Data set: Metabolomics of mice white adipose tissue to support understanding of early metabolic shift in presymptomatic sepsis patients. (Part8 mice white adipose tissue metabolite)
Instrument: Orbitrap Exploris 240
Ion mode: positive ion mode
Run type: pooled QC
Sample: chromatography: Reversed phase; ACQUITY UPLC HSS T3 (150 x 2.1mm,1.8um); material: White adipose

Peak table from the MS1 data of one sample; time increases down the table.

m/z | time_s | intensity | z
491.309 | 688 | 8.7e4 | -
172.170 | 688 | 8.2e4 | -
658.510 | 689 | 5.8e5 | 1
548.452 | 689 | 2.4e5 | -
554.409 | 689 | 1.5e5 | -
543.842 | 689 | 9.4e4 | -
85.101 | 689 | 9.0e4 | -
190.988 | 689 | 8.3e4 | -
183.174 | 689 | 7.9e4 | -
103.050 | 689 | 7.1e4 | -
553.407 | 691 | 4.9e5 | -
614.484 | 692 | 7.1e5 | 1
649.303 | 692 | 9.4e4 | -
549.455 | 692 | 8.2e4 | -
135.117 | 692 | 9.4e4 | -
617.385 | 692 | 8.0e4 | -
570.458 | 693 | 8.2e5 | 1
183.138 | 693 | 8.3e4 | -
492.364 | 693 | 7.3e4 | -
89.085 | 694 | 8.8e4 | -
135.102 | 694 | 7.8e4 | -
296.899 | 694 | 7.5e4 | -
253.143 | 694 | 7.1e4 | -
535.335 | 695 | 1.0e5 | -
336.326 | 695 | 8.3e4 | -
246.178 | 695 | 7.7e4 | -
115.038 | 696 | 1.3e5 | -
469.329 | 696 | 8.7e4 | -
127.112 | 696 | 8.6e4 | -
113.096 | 696 | 8.0e4 | -
131.070 | 696 | 7.5e4 | -
482.405 | 696 | 7.9e5 | 1
522.355 | 696 | 4.7e5 | 1
223.169 | 696 | 9.1e4 | -
193.143 | 696 | 8.2e4 | -
467.301 | 697 | 8.7e4 | -
452.394 | 697 | 7.7e4 | -
446.802 | 697 | 7.1e4 | -
96.044 | 698 | 7.6e4 | -
438.379 | 698 | 5.8e5 | -
371.363 | 698 | 3.0e5 | -
121.101 | 698 | 8.2e4 | -
255.232 | 699 | 4.6e5 | 1
237.221 | 699 | 1.5e5 | -
426.324 | 699 | 9.9e4 | -
198.185 | 699 | 8.4e4 | -
365.303 | 699 | 7.8e4 | -
434.852 | 699 | 7.1e4 | -
272.258 | 700 | 2.1e5 | -
790.589 | 700 | 1.3e5 | -
377.326 | 700 | 1.2e5 | -
449.360 | 700 | 1.0e5 | -
551.346 | 700 | 9.5e4 | -
174.962 | 700 | 7.2e4 | -
340.358 | 700 | 2.0e5 | -
277.214 | 700 | 1.3e5 | -
339.251 | 700 | 1.1e5 | -
747.567 | 700 | 1.1e5 | -
444.405 | 700 | 1.0e5 | -
543.842 | 700 | 7.9e4 | -
395.356 | 700 | 7.6e4 | -
315.253 | 701 | 4.6e5 | 1
112.039 | 702 | 7.6e4 | -
337.235 | 702 | 7.3e4 | -
103.050 | 702 | 7.0e4 | -
291.195 | 702 | 1.0e5 | -
538.539 | 702 | 7.4e4 | -
402.358 | 703 | 9.7e4 | -
557.348 | 703 | 9.6e4 | -
448.350 | 703 | 7.1e4 | -
241.180 | 703 | 7.3e4 | -
123.055 | 704 | 7.7e4 | -
139.075 | 704 | 7.0e4 | -
702.536 | 705 | 3.7e5 | 1
270.315 | 705 | 1.2e5 | -
388.342 | 705 | 8.0e4 | -
554.176 | 705 | 6.5e5 | 1
267.231 | 705 | 7.0e4 | -
371.101 | 706 | 3.7e5 | 1
393.298 | 706 | 2.7e5 | 1
427.378 | 706 | 2.5e5 | 1
537.149 | 706 | 1.4e5 | -
481.891 | 706 | 7.2e4 | -
197.117 | 707 | 7.2e4 | -
658.510 | 707 | 5.5e5 | 1
109.065 | 707 | 8.7e4 | -
311.164 | 708 | 1.2e5 | -
774.556 | 708 | 7.8e4 | -
614.484 | 709 | 6.1e5 | 1
199.126 | 709 | 7.6e4 | -
369.384 | 709 | 2.1e5 | -
190.988 | 709 | 7.4e4 | -
430.389 | 710 | 7.5e5 | 1
271.206 | 711 | 1.3e5 | -
730.531 | 711 | 1.0e5 | -
131.070 | 711 | 7.2e4 | -
570.458 | 712 | 6.9e5 | -
258.214 | 712 | 7.4e4 | -
244.227 | 713 | 7.7e4 | -
526.431 | 714 | 7.2e5 | -
686.505 | 714 | 1.8e5 | -
243.195 | 714 | 8.2e4 | -
323.916 | 715 | 7.1e4 | -
528.768 | 715 | 7.0e4 | -
377.229 | 715 | 2.0e5 | -
270.279 | 715 | 1.4e5 | -
348.274 | 715 | 9.5e4 | -
472.780 | 715 | 8.3e4 | -
127.075 | 715 | 7.9e4 | -
153.127 | 715 | 7.3e4 | -
337.932 | 715 | 7.2e4 | -
184.133 | 715 | 7.0e4 | -
99.080 | 715 | 7.0e4 | -
491.309 | 716 | 8.6e4 | -
483.409 | 718 | 2.1e5 | -
163.075 | 718 | 7.0e4 | -
271.206 | 719 | 1.1e5 | -
125.032 | 719 | 9.8e4 | -
249.206 | 719 | 7.8e4 | -
303.253 | 719 | 7.2e4 | -
300.290 | 719 | 3.6e5 | -
388.394 | 719 | 2.7e5 | -
642.479 | 719 | 2.2e5 | 1
294.920 | 719 | 1.0e5 | -
322.272 | 719 | 8.6e4 | -
200.164 | 720 | 8.0e4 | -
297.242 | 720 | 7.6e4 | -
115.039 | 721 | 1.5e5 | -
598.453 | 721 | 2.7e5 | 1
394.353 | 721 | 2.4e5 | -
174.962 | 721 | 8.6e4 | -
389.397 | 721 | 7.8e4 | -
730.532 | 721 | 7.2e4 | -
533.280 | 722 | 1.5e5 | -
207.159 | 723 | 7.2e4 | -
153.127 | 723 | 7.0e4 | -
197.154 | 723 | 7.5e4 | -
213.185 | 724 | 8.8e4 | -
790.589 | 724 | 8.1e4 | -
551.345 | 724 | 8.0e4 | -
269.211 | 724 | 7.9e4 | -
554.429 | 725 | 2.6e5 | 1
521.829 | 726 | 9.3e4 | -
533.340 | 726 | 7.4e4 | -
187.096 | 726 | 7.0e4 | -
388.342 | 727 | 1.3e5 | -
746.563 | 727 | 1.2e5 | -
543.842 | 727 | 8.7e4 | -
434.852 | 728 | 8.4e4 | -
518.813 | 728 | 7.5e4 | -
702.536 | 728 | 1.4e5 | -
139.112 | 728 | 8.3e4 | -
595.372 | 728 | 7.1e4 | -
319.284 | 728 | 7.1e4 | -
215.126 | 728 | 7.0e4 | -
510.400 | 729 | 2.4e5 | -
272.258 | 730 | 7.1e4 | -
278.245 | 731 | 8.5e5 | 1
658.510 | 731 | 1.8e5 | 1
730.531 | 731 | 7.9e4 | -
172.170 | 731 | 7.9e4 | -
246.862 | 731 | 7.7e4 | -
150.112 | 731 | 7.3e4 | -
599.456 | 732 | 8.1e4 | -
344.316 | 733 | 1.6e5 | -
144.983 | 733 | 8.8e4 | -
472.780 | 733 | 8.0e4 | -
529.332 | 733 | 7.6e4 | -
760.464 | 733 | 7.4e4 | -
614.484 | 734 | 2.3e5 | 1
466.374 | 734 | 1.7e5 | -
267.230 | 734 | 9.2e4 | -
535.335 | 734 | 8.2e4 | -
323.916 | 734 | 8.1e4 | -
579.362 | 734 | 8.0e4 | -
517.778 | 734 | 7.0e4 | -
190.988 | 734 | 7.0e4 | -
480.374 | 734 | 1.2e5 | -
491.309 | 734 | 9.2e4 | -
369.384 | 734 | 7.4e4 | -
297.279 | 735 | 1.7e5 | -
337.272 | 735 | 1.0e5 | -
474.416 | 735 | 8.4e4 | -
285.298 | 736 | 8.4e4 | -
193.159 | 736 | 7.2e4 | -
111.080 | 736 | 7.7e4 | -
114.066 | 736 | 7.3e4 | -
653.407 | 736 | 7.2e4 | -
309.240 | 737 | 1.1e5 | -
573.358 | 737 | 7.5e4 | -
570.458 | 738 | 2.8e5 | 1
135.102 | 738 | 7.0e4 | -
526.431 | 739 | 2.5e5 | 1
642.479 | 739 | 2.0e5 | 1
253.142 | 739 | 7.5e4 | -
287.258 | 739 | 7.2e4 | -
172.170 | 739 | 7.2e4 | -
99.080 | 740 | 8.3e4 | -
70.073 | 740 | 8.9e4 | -
422.348 | 740 | 8.8e4 | -
